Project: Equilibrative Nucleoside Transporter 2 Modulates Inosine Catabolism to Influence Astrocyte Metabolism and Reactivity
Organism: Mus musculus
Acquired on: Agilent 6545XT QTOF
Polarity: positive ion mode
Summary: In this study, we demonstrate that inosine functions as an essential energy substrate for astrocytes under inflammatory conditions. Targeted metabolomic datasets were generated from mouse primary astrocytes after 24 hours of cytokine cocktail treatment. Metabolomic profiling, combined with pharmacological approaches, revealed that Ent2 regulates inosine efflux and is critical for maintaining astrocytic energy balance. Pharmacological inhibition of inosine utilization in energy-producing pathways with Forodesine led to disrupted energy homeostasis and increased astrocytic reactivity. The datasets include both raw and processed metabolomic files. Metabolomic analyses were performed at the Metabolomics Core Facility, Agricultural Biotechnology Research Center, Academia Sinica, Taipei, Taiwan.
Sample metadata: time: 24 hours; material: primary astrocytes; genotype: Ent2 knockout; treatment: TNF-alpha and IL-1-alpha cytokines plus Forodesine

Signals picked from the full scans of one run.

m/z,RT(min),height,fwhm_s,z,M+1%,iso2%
480.155,0.82,6.3e2,2,-,-,-
445.119,0.82,6.3e2,3,-,-,-
352.321,0.82,5.0e2,2,-,-,-
115.076,0.82,4.9e2,31,-,-,-
77.038,0.82,4.1e2,17,-,-,-
109.101,0.82,4.0e2,19,-,-,-
446.119,0.82,3.6e2,2,-,-,-
123.117,0.82,2.9e2,2,-,-,-
91.054,0.83,9.1e2,5,-,-,-
389.111,0.83,7.4e2,2,-,-,-
355.069,0.83,3.9e2,2,-,-,-
281.138,0.84,1.2e3,3,-,-,-
113.060,0.84,8.2e2,3,-,-,-
107.086,0.84,6.3e2,3,-,-,-
606.941,0.84,6.2e2,8,-,-,-
316.321,0.84,4.3e2,2,-,-,-
487.961,0.85,1.6e3,9,-,-,-
719.929,0.85,9.9e2,8,-,-,-
957.888,0.85,8.4e2,7,-,-,-
955.891,0.85,8.3e2,7,-,-,-
372.976,0.85,8.2e2,12,-,-,-
840.906,0.85,7.2e2,8,-,-,-
725.921,0.85,6.8e2,7,-,-,-
838.908,0.85,6.7e2,8,-,-,-
489.958,0.85,6.2e2,11,-,-,-
532.383,0.85,5.9e2,2,-,-,-
488.358,0.85,5.1e2,2,-,-,-
602.946,0.85,5.1e2,11,-,-,-
293.104,0.85,4.6e2,2,-,-,-
576.408,0.85,3.8e2,2,-,-,-
485.964,0.86,1.1e3,10,-,-,-
387.192,0.86,7.9e2,3,-,-,-
842.902,0.86,4.0e2,6,-,-,-
444.331,0.86,3.3e2,2,-,-,-
953.893,0.86,2.8e2,5,-,-,-
959.885,0.86,4.6e2,17,-,-,-
1191.852,0.86,3.3e2,6,-,-,-
1193.851,0.86,3.0e2,2,-,-,-
604.944,0.87,7.5e2,9,-,-,-
1074.870,0.87,7.0e2,10,-,-,-
1072.872,0.87,5.9e2,9,-,-,-
138.127,0.88,3.1e2,3,-,-,-
1076.867,0.89,6.2e2,7,-,-,-
246.242,0.91,8.0e2,2,-,-,-
836.911,0.91,3.4e2,7,-,-,-
384.259,0.92,1.5e3,2,-,-,-
606.368,0.92,1.4e3,2,2,56,-
472.310,0.92,1.4e3,2,-,-,-
652.410,0.92,1.3e3,2,-,-,-
694.420,0.92,1.1e3,2,2,62,-
223.154,0.92,1.1e3,2,-,-,-
696.435,0.92,8.5e2,2,-,-,-
516.336,0.92,8.4e2,2,-,-,-
445.287,0.92,8.4e2,2,-,-,-
284.206,0.92,8.3e2,2,-,-,-
340.232,0.92,7.7e2,2,-,-,-
251.185,0.92,7.7e2,2,-,-,-
253.997,0.92,6.0e2,18,-,-,-
443.272,0.92,5.8e2,2,-,-,-
614.384,0.92,5.3e2,2,-,-,-
489.313,0.92,4.8e2,2,-,-,-
399.245,0.92,4.8e2,2,-,-,-
658.408,0.92,4.6e2,2,-,-,-
147.102,0.92,3.8e2,2,-,-,-
628.382,0.93,1.4e3,2,2,61,-
289.162,0.93,1.4e3,2,-,-,-
584.355,0.93,1.3e3,2,2,53,-
650.394,0.93,1.2e3,2,2,72,-
562.343,0.93,1.1e3,2,2,53,-
672.408,0.93,1.1e3,2,2,77,-
251.999,0.93,1.0e3,18,-,-,-
648.379,0.93,8.9e2,3,-,-,-
604.352,0.93,8.8e2,2,-,-,-
692.404,0.93,8.1e2,2,-,-,-
560.326,0.93,7.8e2,2,-,-,-
716.432,0.93,7.6e2,2,2,64,-
172.133,0.93,7.5e2,12,-,-,-
393.209,0.93,6.8e2,3,-,-,-
267.180,0.93,6.7e2,2,-,-,-
736.430,0.93,6.5e2,2,-,-,-
540.329,0.93,6.1e2,2,-,-,-
421.258,0.93,5.8e2,2,-,-,-
423.275,0.93,5.7e2,2,-,-,-
560.362,0.93,5.7e2,2,-,-,-
636.396,0.93,5.1e2,2,-,-,-
516.301,0.93,4.7e2,4,-,-,-
467.300,0.93,4.6e2,2,-,-,-
367.131,0.93,4.2e2,2,-,-,-
371.228,0.93,4.1e2,2,-,-,-
525.286,0.93,3.8e2,2,-,-,-
85.910,0.93,2.9e2,6,-,-,-
349.182,0.94,8.4e2,3,-,-,-
275.146,0.94,6.5e2,3,-,-,-
165.956,0.94,2.9e2,3,-,-,-
344.227,0.95,1.2e3,9,-,-,-
125.025,0.95,4.9e2,4,-,-,-
143.018,0.96,1.0e3,4,-,-,-
158.996,0.96,7.5e2,5,-,-,-
101.008,0.96,9.2e2,4,-,-,-
138.910,0.96,5.2e2,4,-,-,-
